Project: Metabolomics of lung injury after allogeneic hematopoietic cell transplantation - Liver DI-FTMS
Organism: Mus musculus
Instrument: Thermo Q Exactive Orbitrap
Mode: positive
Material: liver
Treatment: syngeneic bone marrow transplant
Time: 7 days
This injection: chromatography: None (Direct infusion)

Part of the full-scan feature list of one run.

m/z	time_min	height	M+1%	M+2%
783.573	0.96	1.7e7	-	-
868.846	0.96	6.0e5	-	-
672.648	1.05	5.7e5	-	-
789.515	1.05	5.3e5	-	-
781.557	1.23	1.6e6	-	-
898.874	1.23	1.0e6	-	-
937.836	1.32	6.2e5	-	-
905.755	1.50	1.0e6	-	-
903.813	1.59	1.5e7	-	-
848.769	1.59	5.2e6	-	-
928.832	1.59	2.0e6	-	-
794.627	1.59	1.9e6	76	-
893.700	1.59	6.2e5	-	-
834.600	1.68	7.5e6	-	-
895.715	1.68	6.9e5	-	-
936.832	1.68	6.0e5	-	-
429.373	1.77	6.4e5	-	-
818.627	1.86	2.3e6	-	-
888.798	1.86	1.0e6	-	-
898.872	1.86	9.3e5	-	-
907.601	2.04	5.9e5	-	-
930.846	2.12	1.0e6	-	-
983.875	2.30	7.9e5	-	-
784.566	2.30	6.8e5	-	-
905.753	2.39	9.1e5	-	-
928.832	2.57	2.1e6	93	-
780.554	2.57	2.1e6	-	-
953.825	2.57	6.9e5	-	-
951.811	2.66	1.5e6	-	-
742.538	2.66	7.4e5	-	-
844.634	2.66	6.8e5	-	-
948.801	2.75	2.0e6	-	-
671.644	2.75	6.5e5	-	-
783.573	2.84	1.8e7	-	-
920.770	2.84	6.3e6	-	-
921.773	2.84	6.0e6	-	-
838.614	2.84	2.8e6	70	-
927.813	2.84	2.5e6	-	-
911.846	2.84	2.2e6	80	-
917.859	2.84	1.8e6	-	-
917.866	2.84	1.6e6	-	-
922.884	2.84	7.2e5	-	-
805.665	2.84	6.8e5	-	-
816.629	2.84	6.8e5	-	-
812.544	2.84	6.2e5	-	-
499.350	2.84	5.9e5	-	-
907.763	2.84	5.8e5	-	-
685.624	2.84	5.7e5	-	-
903.813	2.93	1.7e7	-	-
883.817	2.93	8.7e6	-	-
834.601	2.93	8.4e6	-	-
870.755	2.93	8.3e6	86	-
848.770	2.93	5.6e6	-	-
818.627	2.93	2.3e6	-	-
769.557	2.93	2.3e6	-	-
794.627	2.93	2.0e6	73	-
815.700	2.93	1.3e6	-	-
888.801	2.93	1.1e6	74	-
953.827	2.93	8.7e5	-	-
787.508	2.93	7.4e5	80	-
861.774	2.93	7.1e5	-	-
833.569	2.93	6.2e5	-	-
905.755	3.02	9.1e5	-	-
879.741	3.20	1.7e6	-	-
173.449	3.20	1.2e6	-	-
783.573	3.29	1.7e7	-	-
834.601	3.29	8.1e6	-	-
920.770	3.29	5.9e6	-	-
927.820	3.29	2.6e6	-	-
817.624	3.29	2.5e6	-	-
794.627	3.29	1.8e6	-	-
898.873	3.29	9.3e5	-	-
881.757	3.29	7.2e5	-	-
777.642	3.38	8.9e5	-	-
780.553	3.47	2.1e6	69	-
951.812	3.47	1.5e6	-	-
848.769	3.56	5.1e6	-	-
800.630	3.56	6.4e5	-	-
732.554	3.56	6.0e5	-	-
462.147	3.56	5.9e5	-	-
497.343	3.56	5.4e5	-	-
780.553	3.65	1.8e6	-	-
795.631	3.65	1.5e6	-	-
907.843	3.65	6.9e5	-	-
714.618	3.65	6.6e5	-	-
848.648	3.65	5.9e5	-	-
983.875	3.65	5.8e5	-	-
877.796	3.74	2.6e7	-	-
871.758	3.74	6.2e6	-	-
920.770	3.74	5.9e6	89	-
898.874	3.74	1.1e6	-	-
930.848	3.74	1.1e6	-	-
815.700	3.74	1.0e6	-	-
635.544	3.74	7.3e5	-	-
742.538	3.74	6.7e5	-	-
933.857	3.74	5.9e5	-	-
890.808	3.74	5.4e5	-	-
806.558	3.83	7.4e5	-	-
672.648	4.01	5.5e5	-	-
952.824	4.10	6.0e5	-	-
848.770	4.19	5.3e6	-	-
879.741	4.19	1.7e6	-	-
783.563	4.19	1.2e6	-	-
429.373	4.19	7.7e5	-	-
736.576	4.19	6.5e5	-	-
830.802	4.19	6.2e5	-	-
917.866	4.27	1.2e6	-	-
905.756	4.27	1.1e6	-	-
743.533	4.27	5.3e5	-	-
794.627	4.36	1.7e6	-	-
795.631	4.36	1.4e6	-	-
805.665	4.36	6.9e5	-	-
909.546	4.36	6.4e5	-	-
881.757	4.36	6.2e5	-	-
780.553	4.45	1.9e6	-	-
770.561	4.45	1.2e6	-	-
664.603	4.45	6.4e5	-	-
795.564	4.45	5.8e5	-	-
668.626	4.54	6.7e5	-	-
879.805	4.72	1.2e7	-	-
871.758	4.72	6.4e6	-	-
798.641	4.72	1.1e6	-	-
782.569	4.99	2.7e7	-	-
876.797	4.99	2.2e7	-	-
878.800	4.99	1.7e7	-	-
903.812	4.99	1.5e7	-	-
882.813	4.99	9.9e6	-	-
871.758	4.99	6.5e6	-	-
920.770	4.99	5.8e6	-	-
848.769	4.99	5.4e6	-	-
838.614	4.99	2.7e6	-	-
817.624	4.99	2.6e6	-	-
927.820	4.99	2.4e6	-	-
818.628	4.99	2.2e6	-	-
910.843	4.99	2.2e6	-	-
948.794	4.99	1.9e6	-	-
863.821	4.99	1.9e6	-	-
951.811	4.99	1.5e6	-	-
795.631	4.99	1.5e6	-	-
898.875	4.99	1.1e6	-	-
788.672	4.99	7.8e5	-	-
850.655	4.99	7.7e5	-	-
829.665	4.99	6.8e5	-	-
932.853	4.99	6.8e5	-	-
907.764	4.99	6.3e5	-	-
781.557	5.08	1.4e6	-	-
641.606	5.08	7.0e5	-	-
638.572	5.08	6.7e5	-	-
429.373	5.17	6.3e5	-	-
934.817	5.26	6.5e5	-	-
671.644	5.26	6.4e5	-	-
782.569	5.53	2.5e7	-	-
877.796	5.53	2.4e7	-	-
780.553	5.53	2.0e6	-	-
952.824	5.53	7.5e5	-	-
933.855	5.53	6.7e5	-	-
883.817	5.62	7.7e6	-	-
897.871	5.62	1.5e6	-	-
890.808	5.62	6.6e5	-	-
815.700	5.71	1.1e6	-	-
173.449	5.71	9.2e5	-	-
462.147	5.71	6.9e5	-	-
834.600	5.80	7.8e6	-	-
736.576	5.80	6.2e5	-	-
878.799	5.89	1.6e7	-	-
903.814	5.89	1.5e7	-	-
886.832	5.89	6.0e6	-	-
848.770	5.89	5.5e6	-	-
928.833	5.89	2.3e6	-	-
781.556	5.89	1.4e6	-	-
888.799	5.89	1.0e6	-	-
934.421	5.89	9.8e5	-	-
772.567	5.89	6.7e5	-	-
432.280	5.89	6.4e5	-	-
922.884	5.89	5.8e5	-	-
895.715	5.98	9.1e5	-	-
868.842	5.98	7.7e5	-	-
861.774	5.98	6.9e5	-	-
983.875	5.98	6.8e5	-	-
901.885	5.98	6.4e5	-	-
893.699	6.07	7.1e5	-	-
877.796	6.16	2.4e7	-	-
883.817	6.16	8.0e6	-	-
832.585	6.16	5.2e6	-	-
783.563	6.16	1.1e6	-	-
812.544	6.16	6.9e5	-	-
316.321	6.16	6.7e5	-	-
933.853	6.16	6.5e5	-	-
612.556	6.16	6.5e5	-	-
909.546	6.16	5.8e5	-	-
876.797	6.25	2.2e7	-	-
881.756	6.25	7.5e5	-	-
920.770	6.34	6.0e6	-	-
948.794	6.34	1.9e6	-	-
905.755	6.34	9.9e5	-	-
888.800	6.34	9.7e5	-	-
921.881	6.34	9.6e5	-	-
902.829	6.34	7.3e5	-	-
432.238	6.34	6.6e5	-	-
816.629	6.34	6.2e5	-	-
